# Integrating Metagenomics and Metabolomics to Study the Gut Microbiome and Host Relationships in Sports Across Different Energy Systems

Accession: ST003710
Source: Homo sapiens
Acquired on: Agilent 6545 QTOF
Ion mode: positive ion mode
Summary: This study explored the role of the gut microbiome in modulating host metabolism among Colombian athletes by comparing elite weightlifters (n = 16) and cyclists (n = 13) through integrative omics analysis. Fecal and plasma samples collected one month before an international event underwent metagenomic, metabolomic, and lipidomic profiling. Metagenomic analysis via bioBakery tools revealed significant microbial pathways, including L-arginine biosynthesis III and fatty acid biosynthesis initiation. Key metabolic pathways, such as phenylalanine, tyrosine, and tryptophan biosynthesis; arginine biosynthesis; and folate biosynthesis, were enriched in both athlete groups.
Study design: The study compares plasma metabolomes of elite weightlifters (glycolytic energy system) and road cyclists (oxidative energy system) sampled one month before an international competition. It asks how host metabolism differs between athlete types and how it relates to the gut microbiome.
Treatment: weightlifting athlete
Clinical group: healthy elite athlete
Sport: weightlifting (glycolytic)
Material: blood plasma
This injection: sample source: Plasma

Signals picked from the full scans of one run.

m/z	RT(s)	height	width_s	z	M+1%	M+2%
363.290	689	1.1e3	4	-	-	-
212.238	690	1.5e3	3	-	-	-
179.144	691	3.1e3	4	-	-	-
388.343	691	2.9e3	4	-	-	-
119.086	691	2.5e3	7	-	-	-
239.165	691	2.3e3	4	-	-	-
209.154	691	1.8e3	7	-	-	-
105.070	691	1.4e3	11	-	-	-
106.992	691	1.2e3	12	-	-	-
85.944	692	1.9e3	16	-	-	-
149.060	692	1.3e3	13	-	-	-
93.956	693	1.3e3	12	-	-	-
155.071	693	1.3e3	5	-	-	-
211.133	694	4.9e3	5	-	-	-
338.342	694	4.3e3	14	1	35	-
346.009	694	1.5e3	12	-	-	-
224.128	695	3.6e3	29	-	-	-
436.282	695	3.1e3	4	-	-	-
282.279	695	1.5e3	6	-	-	-
118.967	695	1.4e3	10	-	-	-
121.101	696	1.6e3	3	-	-	-
769.593	696	1.4e3	22	-	-	-
225.186	697	1.5e3	4	-	-	-
742.575	697	1.3e3	23	-	-	-
580.294	698	4.3e3	9	-	-	-
564.316	698	2.9e3	8	-	-	-
842.345	698	2.7e3	8	-	-	-
539.313	698	2.4e3	9	-	-	-
783.336	698	1.5e3	10	-	-	-
508.323	699	6.2e3	4	2	61	-
613.420	699	4.0e3	7	1	31	-
1047.597	699	3.7e3	7	-	-	-
550.260	699	2.3e3	9	-	-	-
240.100	699	1.9e3	6	-	-	-
597.268	699	1.7e3	9	-	-	-
148.533	699	1.5e3	5	-	-	-
1054.125	699	1.3e3	4	-	-	-
762.980	700	7.4e3	6	2	76	-
1010.646	700	5.6e3	6	2	106	-
570.356	700	4.6e3	5	-	-	-
1091.599	700	3.8e3	6	1	71	53
314.030	700	3.8e3	5	-	-	-
166.063	700	3.4e3	5	-	-	-
567.264	700	3.2e3	6	-	-	-
1017.132	700	2.7e3	4	-	-	-
403.362	700	2.6e3	11	-	-	-
897.693	700	2.4e3	4	-	-	-
352.186	700	2.0e3	6	-	-	-
1046.139	700	1.7e3	4	2	85	-
316.026	700	1.4e3	6	-	-	-
256.004	700	1.2e3	4	-	-	-
754.990	701	6.3e3	7	2	78	-
507.325	701	6.1e3	6	2	57	-
1043.136	701	5.6e3	5	2	119	-
552.260	701	4.4e3	7	1	46	41
312.029	701	2.4e3	6	-	-	-
1094.604	701	2.3e3	6	1	76	-
796.974	701	1.8e3	4	2	111	-
256.024	701	1.6e3	5	-	-	-
780.994	701	1.6e3	4	-	-	-
548.309	701	1.5e3	4	-	-	-
1032.631	701	1.4e3	4	-	-	-
283.264	701	1.4e3	17	-	-	-
140.544	701	1.2e3	7	-	-	-
1063.671	702	6.3e3	5	1	42	-
1035.639	702	5.8e3	8	1	59	-
841.342	702	5.1e3	8	-	-	-
1074.597	702	4.7e3	7	1	60	27
1002.714	702	3.7e3	4	-	-	-
591.263	702	3.4e3	8	1	34	-
1027.666	702	3.4e3	4	2	96	-
748.542	702	2.9e3	7	1	49	-
765.985	702	2.8e3	7	2	73	-
1065.649	702	2.7e3	4	-	-	-
781.454	702	2.6e3	4	-	-	-
450.358	702	2.4e3	4	-	-	-
566.308	702	1.9e3	9	-	-	-
783.458	702	1.8e3	5	-	-	-
1039.668	702	1.7e3	9	-	-	-
475.222	702	1.5e3	8	-	-	-
402.358	703	7.6e3	10	-	-	-
480.310	703	6.3e3	5	1	26	-
1017.686	703	6.2e3	4	-	-	-
459.249	703	5.7e3	9	1	29	-
508.339	703	5.4e3	4	-	-	-
598.267	703	4.7e3	10	1	58	43
704.515	703	3.4e3	7	1	47	-
540.308	703	2.7e3	9	-	-	-
533.787	703	2.3e3	5	-	-	-
81.938	703	1.9e3	10	-	-	-
588.235	703	1.8e3	9	-	-	-
569.341	703	1.6e3	11	-	-	-
1071.601	703	1.5e3	6	-	-	-
863.321	703	1.5e3	10	-	-	-
565.318	703	1.4e3	8	-	-	-
830.498	703	1.2e3	6	-	-	-
1090.594	703	1.2e3	7	-	-	-
585.230	704	4.2e3	7	1	52	59
339.290	704	3.8e3	4	1	38	-
618.249	704	3.7e3	7	1	40	-
660.490	704	3.6e3	8	1	44	-
601.247	704	3.3e3	4	-	-	-
341.269	704	2.8e3	4	-	-	-
579.263	704	2.6e3	5	-	-	-
606.297	704	2.5e3	7	1	53	64
616.287	704	2.0e3	5	-	-	-
664.249	704	1.6e3	4	-	-	-
584.310	704	1.3e3	8	-	-	-
634.293	705	4.0e3	5	1	40	-
616.463	705	3.9e3	8	-	-	-
653.217	705	2.8e3	5	-	-	-
222.113	705	1.5e3	12	-	-	-
271.319	705	1.3e3	42	-	-	-
655.216	705	1.2e3	4	-	-	-
572.437	706	3.8e3	10	1	43	-
286.311	706	2.1e3	7	-	-	-
195.122	706	1.2e3	18	-	-	-
568.339	707	5.5e3	9	-	-	-
528.411	707	3.2e3	10	1	46	-
1041.649	707	2.0e3	5	-	-	-
624.282	707	1.3e3	6	-	-	-
184.100	708	5.7e3	5	-	-	-
621.275	708	5.5e3	7	1	42	-
240.270	708	5.1e3	5	-	-	-
611.245	708	3.6e3	6	1	32	46
564.325	708	3.4e3	4	-	-	-
484.385	708	3.0e3	10	-	-	-
504.347	708	2.8e3	5	1	45	-
644.264	708	2.5e3	5	-	-	-
660.308	708	2.0e3	6	1	41	-
534.356	708	1.9e3	5	-	-	-
485.266	708	1.8e3	6	-	-	-
689.261	708	1.7e3	6	-	-	-
796.525	708	1.4e3	8	1	61	-
679.232	708	1.4e3	4	1	70	-
279.232	708	1.4e3	16	-	-	-
585.374	708	1.2e3	20	-	-	-
604.272	708	1.2e3	5	-	-	-
133.086	708	1.2e3	20	-	-	-
621.273	709	4.6e3	10	1	50	-
221.118	709	2.3e3	4	-	-	-
258.243	709	1.6e3	13	-	-	-
605.278	709	1.4e3	4	-	-	-
642.301	709	1.3e3	4	-	-	-
279.094	709	1.2e3	13	-	-	-
592.338	711	3.2e3	4	1	28	-
316.285	711	2.1e3	4	-	-	-
89.940	711	1.6e3	15	-	-	-
165.055	711	1.3e3	16	-	-	-
161.096	712	4.6e3	6	-	-	-
333.146	712	2.7e3	5	-	-	-
780.592	712	1.2e3	4	-	-	-
440.359	713	2.4e3	12	-	-	-
89.060	713	1.3e3	14	-	-	-
581.310	714	3.7e3	7	-	-	-
71.929	714	3.3e3	53	-	-	-
335.279	714	2.3e3	4	-	-	-
379.305	714	2.1e3	7	-	-	-
396.333	714	1.7e3	8	-	-	-
423.331	714	1.2e3	10	-	-	-
372.348	715	4.4e3	6	-	-	-
373.351	715	2.6e3	3	-	-	-
346.009	715	1.4e3	18	-	-	-
568.429	716	1.5e3	17	-	-	-
428.374	717	6.1e3	4	1	31	-
440.314	717	3.7e3	5	-	-	-
219.175	717	2.5e3	7	-	-	-
447.347	717	2.4e3	9	-	-	-
688.486	717	1.5e3	17	1	50	-
227.201	717	1.3e3	19	-	-	-
462.298	718	1.9e3	5	-	-	-
230.248	718	1.3e3	10	-	-	-
207.175	719	2.8e3	4	-	-	-
502.292	719	2.7e3	5	-	-	-
547.160	719	1.5e3	5	-	-	-
308.295	719	1.2e3	4	-	-	-
96.938	719	1.2e3	6	-	-	-
660.306	720	3.0e3	5	-	-	-
669.203	720	1.7e3	11	-	-	-
158.155	720	1.5e3	11	-	-	-
568.337	721	3.0e3	4	-	-	-
367.284	721	2.1e3	5	-	-	-
785.647	721	1.7e3	28	-	-	-
645.266	721	1.6e3	10	-	-	-
592.320	721	1.3e3	9	-	-	-
768.553	721	1.2e3	25	-	-	-
611.244	722	3.9e3	10	1	40	47
590.331	722	3.2e3	6	1	37	-
689.261	722	3.1e3	9	-	-	-
959.646	722	1.9e3	4	-	-	-
582.284	722	1.9e3	4	-	-	-
714.343	722	1.4e3	5	-	-	-
644.458	722	1.3e3	22	-	-	-
556.408	722	1.2e3	14	-	-	-
1081.658	723	7.2e3	3	-	-	-
550.315	723	6.8e3	5	2	82	-
485.264	723	6.4e3	7	1	25	-
1025.691	723	5.7e3	5	1	64	-
578.276	723	5.6e3	6	1	58	44
811.491	723	4.8e3	4	-	-	-
125.000	723	4.8e3	6	-	-	-
258.110	723	4.2e3	5	-	-	-
867.358	723	4.2e3	7	1	45	-
1027.668	723	4.1e3	5	1	55	-
1017.689	723	3.9e3	4	1	62	-
794.013	723	3.5e3	5	2	104	-
606.308	723	3.2e3	7	1	37	-
805.008	723	2.6e3	3	-	-	-
1056.622	723	2.4e3	5	1	58	-
1094.615	723	1.9e3	5	-	-	-
1092.598	723	1.6e3	4	-	-	-
581.276	723	1.6e3	8	-	-	-
593.277	723	1.4e3	6	-	-	-
612.323	723	1.3e3	7	-	-	-
614.248	723	1.3e3	8	-	-	-
580.294	723	1.2e3	7	-	-	-
809.488	724	6.4e3	4	2	128	-
1087.668	724	4.9e3	5	1	65	-
541.329	724	4.5e3	4	-	-	-
533.340	724	3.8e3	6	2	90	-
1034.687	724	3.7e3	4	-	-	-
639.435	724	3.2e3	5	-	-	-
624.281	724	2.8e3	7	-	-	-
596.371	724	2.4e3	4	-	-	-
617.278	724	2.4e3	8	-	-	-
820.474	724	2.3e3	4	-	-	-
240.100	724	2.1e3	6	-	-	-
166.062	724	2.0e3	4	-	-	-
559.802	724	1.7e3	6	-	-	-
774.512	724	1.4e3	4	2	153	-
809.351	724	1.3e3	6	-	-	-
812.990	724	1.3e3	4	-	-	-
1041.656	724	1.2e3	6	-	-	-
1039.670	724	1.2e3	4	-	-	-
1023.676	725	4.3e3	4	-	-	-
644.263	725	3.7e3	10	-	-	-
576.276	725	2.7e3	7	-	-	-
605.277	725	2.3e3	9	-	-	-
627.262	725	2.1e3	10	-	-	-
831.334	725	2.0e3	9	-	-	-
604.270	725	1.8e3	11	-	-	-
889.339	725	1.8e3	6	-	-	-
577.279	725	1.7e3	6	-	-	-
600.432	725	1.5e3	18	-	-	-
518.303	726	4.5e3	4	-	-	-
277.181	726	2.9e3	4	-	-	-
679.231	726	2.6e3	10	-	-	-
632.312	726	2.2e3	11	-	-	-
618.291	726	1.5e3	4	-	-	-
660.236	726	1.4e3	9	-	-	-
796.586	726	1.3e3	12	-	-	-
262.144	726	1.3e3	4	-	-	-
690.263	726	1.2e3	9	-	-	-
161.097	726	1.2e3	20	-	-	-
642.300	726	1.2e3	9	-	-	-
417.337	727	2.8e3	4	-	-	-
428.374	727	2.0e3	8	1	43	-
298.365	727	1.6e3	13	-	-	-
476.375	727	1.6e3	3	-	-	-
785.659	727	1.3e3	7	-	-	-
235.169	728	1.3e3	11	-	-	-
414.358	729	1.4e3	5	-	-	-
96.938	729	1.2e3	22	-	-	-
195.121	730	1.2e3	31	-	-	-
530.326	731	4.4e3	4	1	36	-
325.145	731	1.4e3	6	-	-	-
163.075	732	5.6e3	11	-	-	-
299.162	732	5.0e3	5	-	-	-
105.033	732	4.8e3	6	-	-	-
445.295	732	4.3e3	4	-	-	-
421.233	732	3.6e3	6	-	-	-
446.299	732	2.1e3	6	-	-	-
548.372	733	7.2e3	5	1	40	-
365.136	733	2.8e3	11	-	-	-
150.112	734	1.2e3	16	-	-	-
594.354	735	3.9e3	4	1	42	-
588.415	735	1.9e3	3	-	-	-
107.086	735	1.5e3	87	-	-	-
532.338	736	6.3e3	5	-	-	-
416.375	736	2.0e3	9	-	-	-
225.186	736	1.2e3	5	-	-	-
123.117	737	1.4e3	18	-	-	-
452.374	739	4.4e3	5	-	-	-
414.359	739	2.6e3	5	-	-	-
466.329	739	2.4e3	5	1	45	-
219.175	739	1.5e3	12	-	-	-
358.368	740	3.8e3	6	-	-	-
324.326	740	1.7e3	4	-	-	-
458.351	740	1.5e3	5	-	-	-
881.501	740	1.2e3	11	-	-	-
271.264	740	1.2e3	32	-	-	-
309.327	741	4.6e3	4	-	-	-
385.379	741	3.2e3	5	-	-	-
468.309	741	1.9e3	4	-	-	-
395.277	741	1.8e3	7	-	-	-
522.419	741	1.7e3	7	-	-	-
566.401	741	1.2e3	7	-	-	-
369.384	742	5.5e3	7	1	36	-
323.165	742	1.8e3	3	-	-	-
55.054	742	1.3e3	10	-	-	-
111.044	743	7.0e3	5	-	-	-
101.060	743	6.8e3	5	-	-	-
281.173	743	4.8e3	4	-	-	-
83.049	743	2.9e3	4	-	-	-
544.387	743	2.6e3	5	2	74	-
129.055	743	1.7e3	8	-	-	-
568.428	743	1.7e3	38	-	-	-
374.364	743	1.5e3	4	-	-	-
98.951	743	1.4e3	21	-	-	-
465.172	743	1.3e3	20	-	-	-
506.325	744	1.6e3	4	-	-	-
530.359	745	7.4e3	5	1	28	-
522.875	745	3.1e3	4	-	-	-
513.860	745	1.8e3	4	-	-	-
185.117	745	1.6e3	8	-	-	-
228.269	745	1.5e3	60	-	-	-
512.410	745	1.2e3	6	-	-	-
184.074	746	7.3e3	7	-	-	-
104.107	746	7.1e3	6	-	-	-
500.362	746	5.6e3	6	2	79	-
548.312	746	3.1e3	5	-	-	-
787.658	746	1.7e3	35	-	-	-
577.171	746	1.7e3	5	-	-	-
632.266	746	1.6e3	4	-	-	-
609.274	746	1.5e3	4	-	-	-
696.438	746	1.2e3	12	-	-	-
223.064	747	7.6e3	5	-	-	-
492.348	747	2.2e3	6	-	-	-
491.849	747	2.0e3	7	-	-	-
768.552	747	1.5e3	8	-	-	-
165.055	747	1.4e3	26	-	-	-
478.347	748	4.8e3	6	2	40	-
570.353	748	4.4e3	4	-	-	-
259.112	748	3.7e3	4	-	-	-
469.835	748	2.9e3	5	-	-	-
470.337	748	2.9e3	5	-	-	-
806.617	748	1.2e3	21	-	-	-
809.646	749	1.6e3	11	-	-	-
572.451	749	1.5e3	4	-	-	-
207.175	749	1.3e3	31	-	-	-
447.823	750	4.0e3	6	2	86	-
456.335	750	3.9e3	5	2	44	-
894.637	750	2.6e3	5	-	-	-
141.114	750	1.3e3	50	-	-	-
346.009	751	2.0e3	28	-	-	-
249.185	751	1.7e3	6	-	-	-
117.935	751	1.5e3	56	-	-	-
57.070	751	1.4e3	27	-	-	-
850.610	752	4.2e3	6	1	39	-
273.185	752	3.7e3	4	-	-	-
443.206	752	3.2e3	7	1	26	-
459.179	752	3.2e3	6	-	-	-
425.809	752	2.9e3	5	2	63	-
341.266	752	2.6e3	6	-	-	-
149.059	752	2.5e3	7	-	-	-
421.225	752	2.2e3	7	-	-	-
763.568	752	1.6e3	7	-	-	-
434.323	752	1.5e3	7	-	-	-
719.569	752	1.2e3	21	-	-	-
355.070	753	6.5e3	4	1	39	-
371.102	753	5.5e3	7	-	-	-
207.033	753	4.1e3	4	-	-	-
372.103	753	3.6e3	4	-	-	-
319.284	753	3.4e3	7	-	-	-
373.102	753	1.3e3	5	-	-	-
299.063	753	1.2e3	4	-	-	-
297.083	754	5.3e3	4	-	-	-
324.363	754	4.9e3	6	-	-	-
403.795	754	1.8e3	4	-	-	-
327.197	755	1.8e3	8	-	-	-
326.397	756	2.0e3	7	-	-	-
114.091	756	1.3e3	32	-	-	-
504.346	756	1.2e3	26	-	-	-
406.329	757	1.3e3	40	-	-	-
98.972	757	1.3e3	41	-	-	-
150.112	757	1.2e3	16	-	-	-
93.034	758	7.7e3	5	-	-	-
787.663	758	6.9e3	7	1	42	-
139.002	758	5.8e3	4	-	-	-
832.585	758	5.7e3	5	-	-	-
598.387	758	5.5e3	4	-	-	-
731.606	758	5.3e3	5	-	-	-
306.092	758	5.0e3	5	-	-	-
497.343	758	3.7e3	5	-	-	-
718.581	758	3.6e3	7	-	-	-
157.013	758	3.1e3	3	-	-	-
689.558	758	3.0e3	5	-	-	-
687.544	758	2.6e3	4	1	57	-
399.179	758	2.6e3	7	-	-	-
746.568	758	2.4e3	6	-	-	-
820.586	758	2.3e3	7	-	-	-
701.560	758	2.1e3	9	1	54	-
68.998	758	1.8e3	6	-	-	-
125.000	758	1.8e3	4	-	-	-
730.537	758	1.8e3	4	1	74	-
799.668	758	1.5e3	5	-	-	-
822.635	758	1.4e3	9	-	-	-
360.363	759	7.2e3	6	-	-	-
772.588	759	6.8e3	5	1	62	-
757.621	759	6.4e3	5	-	-	-
